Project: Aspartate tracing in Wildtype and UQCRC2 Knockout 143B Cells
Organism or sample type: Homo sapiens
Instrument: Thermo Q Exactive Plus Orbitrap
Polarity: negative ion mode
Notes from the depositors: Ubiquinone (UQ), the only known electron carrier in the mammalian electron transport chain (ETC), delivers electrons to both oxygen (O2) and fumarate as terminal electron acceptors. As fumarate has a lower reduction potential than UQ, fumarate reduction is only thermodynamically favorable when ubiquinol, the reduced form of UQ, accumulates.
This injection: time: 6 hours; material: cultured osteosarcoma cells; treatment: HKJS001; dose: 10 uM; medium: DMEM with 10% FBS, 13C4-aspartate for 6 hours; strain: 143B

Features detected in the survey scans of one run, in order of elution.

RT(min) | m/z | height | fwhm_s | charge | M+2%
10.44 | 307.096 | 2.6e4 | 16 | - | -
10.44 | 195.138 | 2.3e4 | 15 | - | -
10.44 | 255.250 | 2.3e4 | 192 | - | -
10.44 | 426.011 | 2.3e4 | 16 | - | -
10.46 | 443.016 | 8.0e4 | 15 | - | -
10.46 | 179.019 | 3.8e4 | 18 | - | -
10.46 | 274.961 | 2.9e4 | 13 | - | -
10.47 | 325.065 | 3.3e4 | 15 | - | -
10.47 | 569.238 | 2.8e4 | 19 | 1 | -
10.47 | 630.278 | 2.4e4 | 16 | - | -
10.49 | 136.042 | 7.8e4 | 19 | - | -
10.49 | 157.129 | 6.6e4 | 13 | - | -
10.49 | 121.051 | 4.2e4 | 9 | - | -
10.49 | 403.008 | 1.1e5 | 13 | 1 | -
10.49 | 423.042 | 2.5e4 | 13 | - | -
10.49 | 501.227 | 2.3e4 | 16 | - | -
10.51 | 80.964 | 1.2e5 | 4 | - | -
10.51 | 127.896 | 5.7e4 | 82 | - | -
10.51 | 120.055 | 4.1e4 | 19 | - | -
10.51 | 77.968 | 3.5e4 | 61 | - | -
10.51 | 196.928 | 3.5e4 | 18 | - | -
10.51 | 130.058 | 2.7e4 | 15 | - | -
10.51 | 212.834 | 2.6e4 | 6 | - | -
10.51 | 545.102 | 2.5e4 | 12 | - | -
10.54 | 132.055 | 1.2e5 | 16 | - | -
10.54 | 125.899 | 1.0e5 | 10 | - | -
10.54 | 238.897 | 6.8e4 | 45 | - | -
10.54 | 276.895 | 6.1e4 | 41 | - | -
10.54 | 92.024 | 5.2e4 | 15 | - | -
10.54 | 127.014 | 5.1e4 | 92 | - | -
10.54 | 81.044 | 3.5e4 | 13 | - | -
10.54 | 179.070 | 3.2e4 | 9 | - | -
10.54 | 152.070 | 3.1e4 | 23 | - | -
10.54 | 136.050 | 2.9e4 | 7 | - | -
10.54 | 124.050 | 2.8e4 | 6 | - | -
10.54 | 132.866 | 2.8e4 | 15 | - | -
10.54 | 242.015 | 2.3e4 | 10 | - | -
10.54 | 402.010 | 3.0e4 | 20 | - | -
10.56 | 115.039 | 2.4e5 | 161 | - | -
10.56 | 336.887 | 6.7e4 | 51 | - | -
10.56 | 157.128 | 6.6e4 | 18 | - | -
10.56 | 114.018 | 6.0e4 | 98 | - | -
10.56 | 186.084 | 2.6e4 | 12 | - | -
10.56 | 175.945 | 2.4e4 | 31 | - | -
10.56 | 308.057 | 1.5e5 | 97 | - | -
10.58 | 150.055 | 3.2e4 | 18 | - | -
10.58 | 428.016 | 2.6e4 | 47 | - | -
10.58 | 472.836 | 2.5e4 | 50 | - | -
10.58 | 140.034 | 2.4e4 | 18 | - | -
10.58 | 238.910 | 2.3e4 | 23 | - | -
10.59 | 250.866 | 2.3e4 | 22 | - | -
10.61 | 289.067 | 7.4e4 | 13 | - | -
10.61 | 157.115 | 6.5e4 | 16 | - | -
10.61 | 275.872 | 4.1e4 | 60 | - | -
10.61 | 352.849 | 3.7e4 | 60 | 1 | -
10.61 | 138.946 | 2.9e4 | 12 | - | -
10.61 | 274.872 | 1.8e5 | 66 | - | -
10.61 | 271.057 | 5.0e4 | 13 | 1 | -
10.63 | 136.948 | 1.7e5 | 142 | - | -
10.63 | 252.924 | 8.1e4 | 25 | - | -
10.63 | 220.899 | 4.4e4 | 32 | - | -
10.63 | 426.035 | 3.4e4 | 60 | - | -
10.63 | 211.169 | 2.9e4 | 19 | - | -
10.63 | 396.853 | 2.4e4 | 34 | - | -
10.66 | 312.891 | 5.6e4 | 25 | - | -
10.66 | 158.081 | 4.7e4 | 103 | - | -
10.66 | 108.020 | 4.1e4 | 15 | - | -
10.66 | 127.050 | 2.7e4 | 19 | - | -
10.66 | 149.059 | 2.4e4 | 18 | - | -
10.66 | 126.091 | 2.4e4 | 19 | - | -
10.68 | 226.941 | 2.5e4 | 31 | - | -
10.71 | 234.913 | 1.4e5 | 47 | - | -
10.71 | 118.997 | 1.1e5 | 16 | - | -
10.71 | 125.899 | 9.6e4 | 9 | - | -
10.71 | 118.950 | 7.9e4 | 147 | - | -
10.71 | 158.943 | 4.0e4 | 23 | - | -
10.71 | 126.055 | 3.9e4 | 95 | - | -
10.71 | 163.075 | 2.3e4 | 12 | - | -
10.71 | 338.066 | 1.2e5 | 12 | 1 | 5
10.73 | 157.116 | 6.6e4 | 12 | - | -
10.73 | 328.058 | 5.3e4 | 51 | - | -
10.73 | 122.034 | 2.8e4 | 6 | - | -
10.73 | 294.893 | 2.4e4 | 29 | - | -
10.76 | 157.129 | 6.4e4 | 22 | - | -
10.76 | 186.114 | 5.6e4 | 262 | - | -
10.76 | 97.039 | 3.1e4 | 6 | - | -
10.78 | 192.102 | 3.8e4 | 171 | - | -
10.78 | 165.054 | 3.7e4 | 28 | - | -
10.78 | 135.893 | 3.6e4 | 12 | - | -
10.78 | 201.076 | 2.5e4 | 10 | - | -
10.80 | 157.115 | 7.7e4 | 13 | - | -
10.80 | 305.570 | 7.3e4 | 12 | - | -
10.83 | 170.117 | 4.8e4 | 192 | - | -
10.83 | 214.832 | 2.6e4 | 26 | - | -
10.83 | 72.008 | 2.5e4 | 10 | - | -
10.83 | 139.039 | 2.3e4 | 10 | - | -
10.83 | 304.060 | 2.5e4 | 23 | - | -
10.83 | 671.056 | 2.3e4 | 16 | - | -
10.85 | 125.899 | 9.8e4 | 6 | - | -
10.85 | 709.121 | 4.9e4 | 12 | - | -
